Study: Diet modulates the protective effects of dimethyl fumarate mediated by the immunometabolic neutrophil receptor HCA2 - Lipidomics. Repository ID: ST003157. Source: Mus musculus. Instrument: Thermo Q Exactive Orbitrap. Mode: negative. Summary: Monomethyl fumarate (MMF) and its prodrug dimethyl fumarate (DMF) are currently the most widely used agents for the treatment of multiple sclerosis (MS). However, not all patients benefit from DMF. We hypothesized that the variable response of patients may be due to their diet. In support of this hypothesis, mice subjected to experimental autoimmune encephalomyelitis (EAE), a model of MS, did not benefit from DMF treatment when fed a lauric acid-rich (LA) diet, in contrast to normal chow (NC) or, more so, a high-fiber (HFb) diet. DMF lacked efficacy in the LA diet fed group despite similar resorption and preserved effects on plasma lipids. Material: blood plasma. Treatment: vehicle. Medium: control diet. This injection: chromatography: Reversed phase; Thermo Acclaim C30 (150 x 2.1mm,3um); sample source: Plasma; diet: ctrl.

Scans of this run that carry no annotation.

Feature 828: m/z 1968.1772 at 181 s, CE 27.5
168.3468 463
172.8171 468
247.3699 567
247.6762 539
598.1574 903
920.1309 806
1296.7638 859
1423.2140 999

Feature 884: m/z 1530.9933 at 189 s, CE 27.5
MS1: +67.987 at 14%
224.0700 55
255.2332 719
480.3098 999

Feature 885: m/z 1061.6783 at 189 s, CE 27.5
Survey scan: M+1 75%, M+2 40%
91.9727 111
91.9792 58
224.0698 88
242.0806 35
255.2334 606
281.2487 999
480.3098 674
480.3799 24
506.3251 543
989.1829 21

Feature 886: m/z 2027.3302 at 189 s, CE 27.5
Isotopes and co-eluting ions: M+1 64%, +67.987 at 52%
224.0699 40
255.2332 558
256.2364 45
480.3098 999
481.3134 136
540.3294 27

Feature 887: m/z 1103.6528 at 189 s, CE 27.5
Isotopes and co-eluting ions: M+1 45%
91.9747 170
112.9869 999
159.0085 27
169.9190 24
255.2337 132
392.1781 32
480.3103 185
854.4851 30
865.3164 31

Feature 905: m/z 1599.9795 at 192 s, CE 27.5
112.9865 999
200.7717 210
204.4122 213
238.6338 249
255.2328 267
291.8579 305
306.3372 222
314.1456 214
318.0377 212
356.3701 244
404.8845 288
480.3116 404
481.3150 313
898.4632 324

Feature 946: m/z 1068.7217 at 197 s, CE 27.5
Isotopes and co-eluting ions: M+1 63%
82.0202 108
91.9729 147
166.2112 120
219.2798 100
224.0703 199
249.2744 110
255.2332 691
288.2924 999
480.3098 839
490.3807 120
513.3726 805
534.0610 115
534.1453 114
821.2673 124

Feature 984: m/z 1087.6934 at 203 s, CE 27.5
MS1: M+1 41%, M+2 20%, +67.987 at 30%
77.8993 35
88.1103 35
91.9760 94
197.0444 35
200.1717 36
224.0701 50
281.2491 788
380.9710 43
506.3252 999

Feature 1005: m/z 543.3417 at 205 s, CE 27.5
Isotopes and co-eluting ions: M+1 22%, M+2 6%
91.9714 21
91.9777 75
152.9966 58
254.0442 33
288.2928 999
511.3158 24
543.3423 120

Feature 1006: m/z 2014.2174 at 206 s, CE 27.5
161.2012 451
164.4546 586
177.9311 502
195.4829 541
201.0091 738
207.2286 545
298.8323 661
343.0172 693
1060.8356 999

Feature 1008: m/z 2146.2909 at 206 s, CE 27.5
231.4410 703
462.8568 865
465.6989 845
822.1127 999

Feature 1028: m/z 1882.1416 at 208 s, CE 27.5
134.9257 461
144.9850 507
150.1956 501
150.9026 519
153.1996 480
178.8234 595
450.3700 726
457.8419 784
479.5034 977
712.0119 997
1214.4017 999

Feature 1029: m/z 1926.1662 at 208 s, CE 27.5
134.9948 446
149.2681 440
172.2709 552
174.2867 459
190.0041 588
204.2953 483
211.3557 617
229.5298 575
238.6469 617
337.8257 695
349.7505 649
501.1385 727
531.9180 772
1908.6082 999

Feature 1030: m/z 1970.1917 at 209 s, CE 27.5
138.8291 406
182.7351 505
204.7229 456
373.3367 575
381.2622 599
408.9809 652
738.9568 718
753.3979 771
968.1395 871
1462.8799 999

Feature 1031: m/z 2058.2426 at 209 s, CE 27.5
172.3246 630
353.4267 928
415.4395 853
553.3201 999
598.8027 967
737.7212 939

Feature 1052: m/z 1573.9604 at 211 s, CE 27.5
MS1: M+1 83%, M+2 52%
115.1617 851
119.6957 914
149.1312 999
153.4861 918

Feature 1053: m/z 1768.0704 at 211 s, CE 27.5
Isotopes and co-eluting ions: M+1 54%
140.5753 655
234.9498 811
289.5267 808
313.1310 804
337.8528 758
459.8491 895
958.3717 956
1109.1179 960
1699.0566 999

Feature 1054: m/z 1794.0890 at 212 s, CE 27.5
151.9466 411
231.7225 508
305.5560 530
324.2775 546
365.7188 573
558.1348 866
695.6115 821
1141.8435 999

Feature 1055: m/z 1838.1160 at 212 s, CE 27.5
131.5536 439
167.8811 550
200.4210 561
201.5075 558
425.2900 786
1460.5032 999

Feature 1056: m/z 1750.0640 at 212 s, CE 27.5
130.1810 624
144.5462 788
198.3870 776
321.6298 999

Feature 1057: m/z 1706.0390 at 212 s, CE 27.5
148.3456 542
180.6477 713
256.2046 826
264.8745 710
349.7988 857
384.5178 931
852.0212 999

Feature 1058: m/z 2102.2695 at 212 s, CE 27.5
186.1274 455
269.3137 559
299.9041 638
329.1765 577
387.6132 645
388.7270 615
418.0146 643
468.7660 605
514.3616 593
666.4528 781
884.6276 672
1106.1909 883
1332.7772 999

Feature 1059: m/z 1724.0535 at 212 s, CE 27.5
129.9628 517
134.7895 541
183.1827 584
254.2210 647
313.6142 876
319.8893 791
517.2880 879
733.6536 906
1111.1770 999

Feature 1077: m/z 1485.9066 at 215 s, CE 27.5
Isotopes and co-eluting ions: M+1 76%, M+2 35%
108.8822 610
112.1340 601
501.7004 775
970.9804 897
1304.4650 999

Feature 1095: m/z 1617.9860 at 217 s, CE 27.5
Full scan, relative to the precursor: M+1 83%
176.1720 552
187.3837 584
214.5659 717
375.0402 817
1035.0272 920
1256.4935 999

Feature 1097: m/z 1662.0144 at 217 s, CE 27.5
117.8895 390
193.8470 507
290.9152 635
542.3842 999

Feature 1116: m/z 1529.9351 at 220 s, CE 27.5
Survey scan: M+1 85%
138.5134 923
243.5914 764
311.2311 822
332.5333 999
490.9106 882

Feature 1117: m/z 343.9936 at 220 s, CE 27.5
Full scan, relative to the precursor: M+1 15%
57.9077 54
91.9742 196
91.9791 65
103.9215 294
104.9292 116
114.9387 71
173.8346 69
227.9844 257
256.0147 512
265.8879 73
271.9737 102
300.0053 999
343.9959 525

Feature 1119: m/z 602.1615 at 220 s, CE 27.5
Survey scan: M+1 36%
91.9737 999
133.9209 575
180.7776 555
221.2161 544
263.2958 521
432.0836 540
526.1830 708
582.4639 671

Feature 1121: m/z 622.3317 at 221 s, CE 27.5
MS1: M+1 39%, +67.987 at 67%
91.9728 853
91.9780 999
189.7729 422
263.1972 534

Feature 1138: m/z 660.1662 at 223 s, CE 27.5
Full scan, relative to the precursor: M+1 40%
66.9096 58
91.9757 138
100.8896 44
124.8295 50
130.9346 40
192.1210 49
219.1478 45
220.1873 47
511.1606 235
526.1806 218
540.1582 58
570.1725 354
602.0651 48
602.1623 999

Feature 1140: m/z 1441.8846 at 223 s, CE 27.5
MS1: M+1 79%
130.0133 680
232.3968 799
315.4331 878
417.5019 861
794.4632 999

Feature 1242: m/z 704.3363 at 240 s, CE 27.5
56.9172 206
91.9727 999
91.9789 612
197.8313 261
336.6733 261
342.7637 323
648.7108 301

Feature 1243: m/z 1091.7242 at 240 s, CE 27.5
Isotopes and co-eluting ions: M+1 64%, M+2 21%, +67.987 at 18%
224.0700 78
242.0795 24
283.2644 939
508.3410 999

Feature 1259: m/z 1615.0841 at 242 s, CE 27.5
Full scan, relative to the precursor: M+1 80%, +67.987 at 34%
224.0699 34
283.2317 21
283.2643 642
508.3411 999

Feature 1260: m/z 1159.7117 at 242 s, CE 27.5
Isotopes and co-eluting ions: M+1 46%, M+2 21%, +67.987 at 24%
91.9743 164
112.9871 999
283.2640 144
358.9987 25
508.3415 182
616.5195 20

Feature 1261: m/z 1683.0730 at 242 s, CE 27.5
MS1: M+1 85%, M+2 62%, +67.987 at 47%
116.2382 95
138.5303 117
139.4546 89
243.4388 135
275.1004 143
283.2645 517
366.0693 141
508.3430 999
818.7416 201
871.8544 227

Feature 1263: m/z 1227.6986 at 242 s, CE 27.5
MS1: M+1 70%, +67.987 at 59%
91.9741 380
112.9872 999
180.9741 53
183.9500 42
234.1817 45
531.3796 47
685.5670 46
765.2724 51
838.5793 62
1133.6570 54

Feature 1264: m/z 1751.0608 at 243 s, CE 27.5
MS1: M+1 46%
124.4707 330
129.6610 310
135.7542 341
144.5502 355
154.6338 389
157.9696 352
180.9742 444
193.3865 476
205.0059 419
216.0392 435
244.2300 452
379.2620 521
508.3397 999
654.3464 647
761.8019 804
1592.9722 728

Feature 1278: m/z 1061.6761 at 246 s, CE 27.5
91.9731 562
162.0350 115
283.2639 999
289.7941 115
480.3098 206
538.3135 524

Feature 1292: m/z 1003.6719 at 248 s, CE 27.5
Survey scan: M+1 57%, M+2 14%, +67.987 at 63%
91.9763 353
174.1550 32
196.0380 79
214.0493 55
283.2642 999
295.8672 37
480.3098 520
665.2793 37
816.1591 35

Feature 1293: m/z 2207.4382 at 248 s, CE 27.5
156.9665 484
205.0868 492
233.5329 541
314.3653 783
337.3893 571
394.7244 599
407.2664 592
420.6931 550
621.5712 861
808.0651 777
1024.1553 778
1683.1720 898
1831.2307 999

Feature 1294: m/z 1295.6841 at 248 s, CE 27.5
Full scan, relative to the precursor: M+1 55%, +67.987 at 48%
91.9715 150
91.9777 444
112.9871 999
135.0747 71
180.9742 136
287.8657 81
359.0981 83
399.8797 81
467.4771 88
730.9081 92
736.3932 82
1114.9991 96

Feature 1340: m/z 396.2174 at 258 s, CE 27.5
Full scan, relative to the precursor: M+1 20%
59.0133 27
91.9743 47
141.0500 27
287.7969 26
333.0686 27
341.0433 34
346.2654 29
396.2174 999

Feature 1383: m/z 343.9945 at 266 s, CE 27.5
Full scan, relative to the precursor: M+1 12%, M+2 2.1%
83.0004 66
91.9745 141
103.9214 248
104.9295 100
158.9638 85
226.1567 80
227.9838 208
256.0168 432
300.0051 999
343.9944 602

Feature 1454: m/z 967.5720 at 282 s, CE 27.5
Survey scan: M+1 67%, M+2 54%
91.9749 625
99.9761 127
220.8122 124
221.1550 432
277.1805 222
429.1595 131
436.7705 137
437.2530 406
655.4207 999
678.5381 132
698.3423 130
763.2833 129

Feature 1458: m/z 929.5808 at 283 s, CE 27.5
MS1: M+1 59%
91.9742 202
189.8803 138
221.1550 764
257.1551 186
263.8199 148
386.9366 108
467.2317 139
653.4086 999
707.4198 241

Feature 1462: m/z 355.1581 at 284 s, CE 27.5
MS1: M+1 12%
55.0197 22
91.9768 47
99.9269 258
100.9348 87
103.0977 27
115.9224 171
116.9299 662
117.9386 37
289.8996 32
308.9367 30
325.1486 34
343.1575 94
355.1584 999

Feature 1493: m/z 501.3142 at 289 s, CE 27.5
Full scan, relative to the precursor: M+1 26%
91.9731 171
91.9791 145
152.0802 79
184.8715 75
248.1679 93
352.3175 110
501.3133 999

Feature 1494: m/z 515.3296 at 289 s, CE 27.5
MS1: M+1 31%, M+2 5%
51.0269 34
71.9896 37
91.9721 46
91.9772 98
124.9497 45
478.7621 43
515.3290 999

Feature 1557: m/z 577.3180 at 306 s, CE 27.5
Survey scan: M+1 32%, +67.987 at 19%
91.9728 59
91.9783 56
96.9611 77
113.0259 50
180.0267 31
324.8352 35
326.7772 28
465.3046 999
577.3175 62

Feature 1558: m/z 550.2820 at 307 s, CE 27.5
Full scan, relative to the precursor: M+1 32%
61.9882 51
87.9210 36
91.9742 138
96.9610 92
108.0604 43
212.7941 43
305.1963 41
465.3054 999
550.2808 270

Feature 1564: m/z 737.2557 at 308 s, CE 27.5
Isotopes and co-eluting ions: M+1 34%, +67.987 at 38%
91.9777 278
321.6615 94
465.3062 999
497.1201 121
527.5317 100
533.2947 175

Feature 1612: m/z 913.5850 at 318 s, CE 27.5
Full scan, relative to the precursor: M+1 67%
91.9753 288
158.9288 54
257.1546 214
538.7811 74
552.0297 71
605.3858 110
913.5866 999

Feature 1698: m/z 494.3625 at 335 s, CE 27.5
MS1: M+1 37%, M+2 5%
53.9282 84
91.9763 274
140.0134 122
202.9672 92
296.3120 97
332.1130 120
358.9336 100
433.3095 134
494.3639 999

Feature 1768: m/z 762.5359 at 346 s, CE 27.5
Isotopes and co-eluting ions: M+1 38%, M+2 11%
63.9812 50
86.9102 51
91.9719 114
91.9775 191
103.9978 67
113.0311 62
130.0867 54
319.7117 62
493.2592 59
762.5357 999

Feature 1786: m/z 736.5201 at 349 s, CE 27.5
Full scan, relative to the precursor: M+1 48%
81.8341 10
81.8396 54
91.9755 12
736.5203 999

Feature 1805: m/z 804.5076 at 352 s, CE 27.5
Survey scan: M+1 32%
91.9736 167
102.9316 98
177.1096 95
242.1257 97
291.9340 94
519.5435 96
535.6035 116
729.3163 108
736.5188 999
739.5709 97

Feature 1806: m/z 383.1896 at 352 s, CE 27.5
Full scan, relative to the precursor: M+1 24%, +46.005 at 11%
84.9395 15
99.9268 189
100.9346 47
115.9222 109
116.9300 529
117.9379 20
339.1993 41
353.1802 32
371.1906 70
383.1900 999

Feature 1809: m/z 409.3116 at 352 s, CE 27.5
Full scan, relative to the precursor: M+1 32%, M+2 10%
91.9778 18
106.0194 15
116.9304 18
120.0218 15
190.1507 16
199.9082 14
253.0297 15
356.2918 16
389.8432 19
389.9493 14
394.3342 16
409.3115 999

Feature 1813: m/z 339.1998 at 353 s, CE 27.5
54.0509 41
56.0826 34
62.9361 38
91.9774 65
113.0292 35
339.2002 999

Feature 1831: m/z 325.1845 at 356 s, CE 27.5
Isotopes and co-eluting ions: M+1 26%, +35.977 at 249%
91.9741 86
100.0349 48
176.8920 64
325.1843 999

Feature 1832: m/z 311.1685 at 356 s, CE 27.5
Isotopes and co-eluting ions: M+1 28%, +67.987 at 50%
77.9182 64
91.9725 64
91.9775 135
149.0990 80
254.1701 77
311.1697 999

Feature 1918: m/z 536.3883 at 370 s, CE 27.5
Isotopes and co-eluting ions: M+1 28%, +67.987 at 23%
65.0052 73
72.8766 76
78.9595 277
91.9747 276
140.0132 999
213.9172 93
300.8779 89
536.3865 933

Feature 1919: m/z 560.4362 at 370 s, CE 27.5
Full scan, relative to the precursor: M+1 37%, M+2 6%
50.9861 15
60.9602 19
91.9775 40
93.9081 19
101.0559 20
163.0707 19
560.4352 999

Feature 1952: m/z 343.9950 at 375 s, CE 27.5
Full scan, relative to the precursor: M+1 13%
91.9739 411
103.9216 280
177.9826 123
245.9964 179
256.0159 582
274.0263 186
300.0050 999
343.9949 707

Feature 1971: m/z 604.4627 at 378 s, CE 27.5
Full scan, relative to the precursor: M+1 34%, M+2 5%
86.9786 8
91.9736 17
91.9783 9
99.0493 8
199.0850 9
289.8322 10
336.2205 10
350.2374 86
350.2777 12
392.2475 33
604.4625 999

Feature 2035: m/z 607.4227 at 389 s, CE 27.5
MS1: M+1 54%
61.9721 299
77.0150 300
91.9745 999
335.8187 313

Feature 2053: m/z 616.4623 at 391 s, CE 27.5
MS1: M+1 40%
91.9742 171
99.0690 49
123.0717 58
154.8078 47
225.0065 48
305.1051 53
350.2372 999
616.4617 275

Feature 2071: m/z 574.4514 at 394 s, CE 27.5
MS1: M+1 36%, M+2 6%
63.8306 51
91.9721 10
91.9776 8
574.4515 999

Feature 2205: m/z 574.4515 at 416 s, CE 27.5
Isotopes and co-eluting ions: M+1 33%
60.0678 17
83.0619 16
91.9724 42
91.9784 25
368.4111 20
574.4515 999

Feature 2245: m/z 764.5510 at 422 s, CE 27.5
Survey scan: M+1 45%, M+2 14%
55.9763 26
74.8764 24
84.9543 58
91.9731 78
143.8137 25
168.0444 32
277.2177 195
279.2331 478
290.9998 25
303.2339 77
350.0107 29
414.5026 29
602.4843 34
764.5511 999

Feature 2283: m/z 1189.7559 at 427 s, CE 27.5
91.9721 178
91.9781 251
112.9871 168
117.0541 111
151.1034 99
210.0423 108
221.1555 999
256.8367 92
271.1361 99
277.1806 108
359.1252 111
432.0673 89
851.0251 111
913.5851 659
967.5883 602
1189.7526 177

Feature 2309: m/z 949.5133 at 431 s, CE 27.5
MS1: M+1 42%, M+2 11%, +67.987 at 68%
80.9854 65
91.9774 269
103.0975 65
112.9872 999
176.9423 58
179.1635 57
180.9739 96
219.0053 59
263.9865 58
346.6917 62
496.0068 72
646.1809 66
737.5300 70
878.5684 72
